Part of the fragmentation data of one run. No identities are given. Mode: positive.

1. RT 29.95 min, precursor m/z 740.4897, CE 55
68.7964	86
70.5840	96
122.0022	96
132.6770	100
336.4258	87
339.0630	90
429.8732	95

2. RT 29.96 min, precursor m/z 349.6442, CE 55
50.9895	64
170.9506	86
178.1521	100
185.0657	91
188.8208	90
341.7738	93

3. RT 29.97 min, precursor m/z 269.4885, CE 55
79.8972	100
83.5122	84
89.6189	78
100.7266	96
101.8046	95
109.7433	80
120.7421	94
132.2507	93
190.9593	88

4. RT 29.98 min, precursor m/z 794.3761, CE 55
56.9081	75
68.9664	75
73.0962	79
152.0440	89
203.2124	100
265.1991	91
407.8246	92

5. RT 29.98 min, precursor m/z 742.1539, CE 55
65.9814	88
78.0069	81
89.0013	92
258.7725	93
312.3570	100

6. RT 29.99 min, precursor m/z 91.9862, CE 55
54.2496	76
56.6856	78
61.8673	100
71.8292	83

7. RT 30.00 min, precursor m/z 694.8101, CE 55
198.8931	73
278.0258	70
306.0404	75
571.0090	100

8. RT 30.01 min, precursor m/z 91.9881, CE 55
63.3286	79
64.3841	81
75.0471	100
80.3039	80
82.6629	72

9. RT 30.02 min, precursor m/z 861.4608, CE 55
65.9400	100
209.9288	96

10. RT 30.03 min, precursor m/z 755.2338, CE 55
83.9777	81
94.0950	86
105.0573	75
171.1587	75
190.9806	73
220.0837	90
350.0154	84
718.6260	100
728.2317	88

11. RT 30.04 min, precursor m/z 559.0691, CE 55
66.9082	87
83.0542	83
108.9105	87
296.1715	100

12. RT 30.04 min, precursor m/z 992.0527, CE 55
184.1711	78
213.1424	100
341.9421	79
406.9364	79
618.4957	88

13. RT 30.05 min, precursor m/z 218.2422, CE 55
56.5309	78
59.1003	79
64.2169	97
104.6073	89
110.5635	85
115.0687	95
130.5165	100
148.5611	98
157.3302	95
174.8405	92

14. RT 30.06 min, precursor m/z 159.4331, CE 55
51.1261	80
60.5309	92
73.7858	75
76.0651	90
97.3221	85
128.4995	100

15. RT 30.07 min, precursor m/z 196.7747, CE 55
51.4789	67
52.2954	77
66.9877	77
151.1198	100

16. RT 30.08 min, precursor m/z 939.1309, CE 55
65.6622	78
86.5022	84
87.9838	96
288.8548	100
371.1181	92

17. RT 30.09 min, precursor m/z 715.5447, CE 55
114.1160	80
446.4441	88
605.5172	93
622.8625	87
682.9105	100

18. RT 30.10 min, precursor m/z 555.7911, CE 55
122.9155	87
151.8207	86
438.1833	95
498.2834	100

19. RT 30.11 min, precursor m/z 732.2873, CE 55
63.3816	64
65.6227	64
70.2118	54
75.5481	57
159.3480	58
175.2568	71
226.1680	100
264.9822	67
348.8023	67

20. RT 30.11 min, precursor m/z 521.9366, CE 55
63.5624	81
110.7348	87
272.8007	100
421.7369	100

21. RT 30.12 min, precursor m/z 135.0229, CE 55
50.3617	83
51.1264	82
56.9882	100
77.8106	96
89.6525	94

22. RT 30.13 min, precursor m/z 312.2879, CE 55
52.5380	78
55.3108	100
70.8751	81
74.5850	82
79.2400	91
220.2220	100
301.1439	92

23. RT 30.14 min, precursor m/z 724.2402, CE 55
67.3432	69
93.8282	74
95.7151	78
98.1646	86
108.1402	88
112.2732	73
169.4923	83
207.7306	86
554.5336	85
706.3541	100

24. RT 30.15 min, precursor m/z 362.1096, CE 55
51.2237	69
62.9541	83
64.2677	84
64.4459	82
65.8947	100
72.5874	77
90.4386	85
125.1246	93

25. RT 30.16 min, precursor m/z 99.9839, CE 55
51.1304	86
68.1205	100
70.7534	98
80.2807	92
83.6939	84
85.6095	93

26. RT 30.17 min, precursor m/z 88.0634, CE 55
79.9413	100

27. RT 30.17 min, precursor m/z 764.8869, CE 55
67.8501	89
73.7393	89
74.3719	86
85.8961	90
91.9872	89
95.4596	99
270.1892	100

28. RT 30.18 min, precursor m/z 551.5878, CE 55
52.8984	65
131.0779	82
165.0733	78
212.9974	100
268.1734	83
312.1148	87

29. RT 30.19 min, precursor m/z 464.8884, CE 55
51.2625	76
72.3352	81
72.7036	69
73.7802	86
91.1955	70
93.5212	86
94.3981	80
95.3677	87
104.5492	76
159.8315	100
197.1097	84

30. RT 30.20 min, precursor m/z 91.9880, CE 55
53.7533	71
58.1551	66
58.2374	100
59.3212	70
59.3245	68
69.9153	82
81.3382	83

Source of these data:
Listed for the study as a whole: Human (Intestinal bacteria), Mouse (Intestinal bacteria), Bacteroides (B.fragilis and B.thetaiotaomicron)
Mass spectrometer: Thermo Q-Exactive HF
Preparation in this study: Microbial cells quenched; polyamines Fmoc-derivatized and run on C18 LC-HRMS (positive); polar extracts (MTBE/water) run on ZIC-pHILIC, Q-Exactive HF, 24 h 13C-inulin incubation.
Treatment: 13C-labelled inulin tracer
Method: Fmoc-derivatization-LC-HRMS
Material: culture medium supernatant
Time: 24 h
Title: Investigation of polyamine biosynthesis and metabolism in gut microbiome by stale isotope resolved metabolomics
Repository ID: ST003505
